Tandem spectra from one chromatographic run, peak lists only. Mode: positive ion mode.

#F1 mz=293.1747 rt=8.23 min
DOMINANT, over 60%: [293.172]
MINOR, 5 to 25%: [112.076 130.998 140.108 160.089 163.123 164.142 165.125 209.193 221.113 234.221 237.208 262.254 273.176 275.233 276.268 277.262 284.199 291.159 291.192 291.225 291.264]

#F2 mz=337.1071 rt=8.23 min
DOMINANT, over 60%: [337.103]
MINOR, 5 to 25%: [68.004 211.860 221.118 279.244 293.171 298.212 318.276 335.118 335.187 335.255]
TRACE, up to 5%: [223.206 263.229 301.243 303.259 319.279 321.268]

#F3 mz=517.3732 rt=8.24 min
DOMINANT, over 60%: [517.368]
MAJOR, 25 to 60%: [293.171]
MINOR, 5 to 25%: [213.228 235.169 279.228 293.205 293.246 294.183 296.264 307.161 309.240 309.280 360.763 457.046 489.266]
TRACE, up to 5%: [233.072 279.188 294.275 297.239 301.137 310.281 474.296]

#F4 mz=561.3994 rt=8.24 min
DOMINANT, over 60%: [561.396]
MINOR, 5 to 25%: [156.034 251.279 279.229 281.136 281.248 293.170 293.238 301.145 301.213 302.218 309.233 327.226 331.224 337.105 341.212 343.213 351.250 355.213 403.320 470.291 545.260]

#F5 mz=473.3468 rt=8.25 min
DOMINANT, over 60%: [473.345]
MINOR, 5 to 25%: [101.062 109.101 132.088 161.077 223.208 242.201 245.186 247.162 247.202 249.180 261.184 265.218 268.171 268.230 279.231 281.135 311.164 381.264 428.237 430.187 471.241]

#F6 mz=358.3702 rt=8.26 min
DOMINANT, over 60%: [358.368]
MINOR, 5 to 25%: [95.085 105.034 163.079 167.084 171.184 191.973 233.181 293.079 301.220 317.215 317.286 321.233 329.178 338.155 340.351 341.348 356.287]
TRACE, up to 5%: [301.147 322.321 327.129]

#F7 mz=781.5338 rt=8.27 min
DOMINANT, over 60%: [184.074]
MAJOR, 25 to 60%: [781.531]
MINOR, 5 to 25%: [185.075 399.225 401.230 479.187 481.245 498.303 544.243 778.438 778.562 778.629]

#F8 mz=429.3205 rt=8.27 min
DOMINANT, over 60%: [223.207 429.318]
MAJOR, 25 to 60%: [209.189]
MINOR, 5 to 25%: [58.006 125.095 153.100 205.084 207.059 211.167 223.154 224.204 273.109 279.203 303.205 324.323 329.200 340.228 355.157 391.101 391.226 412.231 427.209]

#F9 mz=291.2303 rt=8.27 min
DOMINANT, over 60%: [289.212 291.227]
MAJOR, 25 to 60%: [124.072 126.090 134.103 151.112 159.123 161.092 200.174 203.140 205.197 231.175 235.132 259.173 271.205 273.215 275.229]
MINOR, 5 to 25%: [105.074 119.088 210.194 270.194 276.266]

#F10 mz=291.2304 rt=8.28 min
DOMINANT, over 60%: [203.108 291.228]
MAJOR, 25 to 60%: [121.100 126.090 134.095 140.107 163.087 183.120 187.111 189.129 200.025 204.119 233.093 258.193 259.165 262.219 266.942 272.187 276.271 289.214]
MINOR, 5 to 25%: [110.973 149.022]

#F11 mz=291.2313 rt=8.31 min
DOMINANT, over 60%: [289.210 291.230]
MAJOR, 25 to 60%: [108.080 125.085 126.090 131.082 137.162 140.103 149.023 165.054 234.221 249.188 252.236 262.247 265.209 270.175 274.192 275.244 276.271 289.137 289.252]
MINOR, 5 to 25%: [122.114]

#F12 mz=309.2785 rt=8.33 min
DOMINANT, over 60%: [209.118 309.274]
MAJOR, 25 to 60%: [111.043 153.056 237.112 291.267 307.226 307.258]
MINOR, 5 to 25%: [107.084 137.134 175.108 181.123 189.165 191.103 195.187 223.112 248.208 255.121 256.128 289.252 293.172 293.241]

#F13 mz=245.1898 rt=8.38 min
DOMINANT, over 60%: [245.188]
MAJOR, 25 to 60%: [243.172]
MINOR, 5 to 25%: [126.890 131.091 135.120 141.070 145.101 149.102 159.079 159.112 161.091 183.122 187.145 190.129 203.140 225.161 229.196 243.250]

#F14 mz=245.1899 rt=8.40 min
DOMINANT, over 60%: [245.186]
MINOR, 5 to 25%: [131.088 137.134 141.071 158.105 159.079 172.125 212.144 213.150 221.146 243.175 243.213]
TRACE, up to 5%: [225.165 243.250]

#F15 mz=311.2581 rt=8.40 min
DOMINANT, over 60%: [309.203 311.255]
MAJOR, 25 to 60%: [309.279]
MINOR, 5 to 25%: [109.028 153.052 153.128 175.156 181.050 191.106 209.119 221.218 223.208 237.112 254.927 268.175 288.210 289.206 290.165 291.234 291.269 294.180 309.136]

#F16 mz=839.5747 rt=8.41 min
DOMINANT, over 60%: [839.567]
MAJOR, 25 to 60%: [184.071]
MINOR, 5 to 25%: [185.082 243.174 333.135 545.283 619.414 651.535 652.521 656.777 732.522 835.684 836.612 836.678]

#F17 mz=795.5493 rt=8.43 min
DOMINANT, over 60%: [184.073 795.541]
MINOR, 5 to 25%: [125.001 185.078 499.319 792.588 793.610]
TRACE, up to 5%: [104.106 197.076 215.172 313.270 377.216 404.099 485.242 509.271 513.280 538.583 651.527 688.318 791.598]

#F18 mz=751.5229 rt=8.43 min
DOMINANT, over 60%: [751.517]
MINOR, 5 to 25%: [133.036 379.206 390.278 392.289 415.236 611.539 612.539]
TRACE, up to 5%: [91.057 184.071 185.126 203.183 223.209 355.279 361.272 489.255 613.543 747.576 748.551 749.449]

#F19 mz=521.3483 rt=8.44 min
DOMINANT, over 60%: [297.238 521.345]
MINOR, 5 to 25%: [157.105 207.019 223.208 233.081 237.218 259.139 298.243 299.200 299.249 301.141 301.213 311.257 331.202 401.261 410.762 513.195 515.746 519.278 519.320 519.842]

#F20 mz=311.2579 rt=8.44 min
DOMINANT, over 60%: [311.256]
MAJOR, 25 to 60%: [237.112 255.121 309.273]
MINOR, 5 to 25%: [95.087 111.039 137.099 143.130 159.162 173.208 205.194 209.117 210.116 238.118 273.179 273.260 289.186 290.219 291.270 309.205 309.241 309.312]

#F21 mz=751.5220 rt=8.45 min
DOMINANT, over 60%: [751.513]
MINOR, 5 to 25%: [362.276 392.293 611.539 612.538]
TRACE, up to 5%: [121.101 133.106 135.118 184.073 307.298 333.179 341.274 361.272 367.187 613.545 747.585]

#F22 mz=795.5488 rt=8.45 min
DOMINANT, over 60%: [184.073 795.542]
MINOR, 5 to 25%: [185.077 341.263 792.580 793.641]
TRACE, up to 5%: [98.100 98.988 116.092 124.998 142.021 313.275 337.100 475.251 540.277 611.539 651.524 668.202 791.585]

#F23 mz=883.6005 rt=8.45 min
DOMINANT, over 60%: [883.596]
MINOR, 5 to 25%: [95.087 180.099 297.247 395.308 507.190 609.268 625.517]
TRACE, up to 5%: [184.076 478.374]

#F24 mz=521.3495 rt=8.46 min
DOMINANT, over 60%: [297.239]
MINOR, 5 to 25%: [177.112 223.204 280.230 298.244 299.248]
TRACE, up to 5%: [123.121 155.070 209.189 224.209 239.201 253.219 291.213 301.142 311.259 361.183 384.259 411.291 421.210 485.209 485.361 519.262]

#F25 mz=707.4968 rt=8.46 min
DOMINANT, over 60%: [707.489]
MINOR, 5 to 25%: [184.070 297.237 341.268 341.313 342.267 355.273 364.257 564.851]
TRACE, up to 5%: [49.991 109.100 155.175 287.137 333.235 343.349 390.277 399.227 412.211 495.166 703.535 703.964 705.643]

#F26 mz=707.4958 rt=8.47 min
DOMINANT, over 60%: [707.489]
MAJOR, 25 to 60%: [184.072]
MINOR, 5 to 25%: [341.266]
TRACE, up to 5%: [125.005 158.062 177.112 185.072 297.241 311.304 333.167 337.102 342.270 356.171 366.307 391.285 399.214 414.115 431.252 433.235 433.276 435.246 567.859]

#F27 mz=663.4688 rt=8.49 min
DOMINANT, over 60%: [663.464]
MINOR, 5 to 25%: [184.074 297.240 311.252 376.245 388.242]
TRACE, up to 5%: [197.186 259.123 282.008 295.173 298.239 312.252 323.232 337.099 341.258 345.272 355.275 377.189 377.253 389.246 393.243 540.807]

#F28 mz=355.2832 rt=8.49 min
DOMINANT, over 60%: [355.281]
MAJOR, 25 to 60%: [331.304]
MINOR, 5 to 25%: [113.076 119.094 136.115 137.116 147.089 182.119 183.124 200.125 295.162 295.283 302.268 306.316 313.169 313.293 332.311 337.304 339.329 353.140 353.198 353.277]

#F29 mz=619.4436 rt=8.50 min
DOMINANT, over 60%: [619.438]
MINOR, 5 to 25%: [297.239 311.257 322.247 329.241 333.164 337.107]
TRACE, up to 5%: [221.130 261.220 291.236 335.175 336.185 341.270 343.226 365.138 365.196 397.230 560.366 616.478 617.474]

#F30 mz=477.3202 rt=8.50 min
DOMINANT, over 60%: [239.201]
MAJOR, 25 to 60%: [183.136 477.320]
MINOR, 5 to 25%: [95.049 184.139 223.204 240.206 245.188 253.213 256.261 257.179 259.170 265.218 329.232 360.249 475.340 475.815]
TRACE, up to 5%: [122.097 165.127 236.208 447.241 475.253]

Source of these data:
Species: Cyanobacteria
Acquired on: maXis
Preparation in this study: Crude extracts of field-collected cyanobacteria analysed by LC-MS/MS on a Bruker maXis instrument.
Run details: method: maXis LC-MS/MS; material: field-collected marine cyanobacteria crude extract
Dataset: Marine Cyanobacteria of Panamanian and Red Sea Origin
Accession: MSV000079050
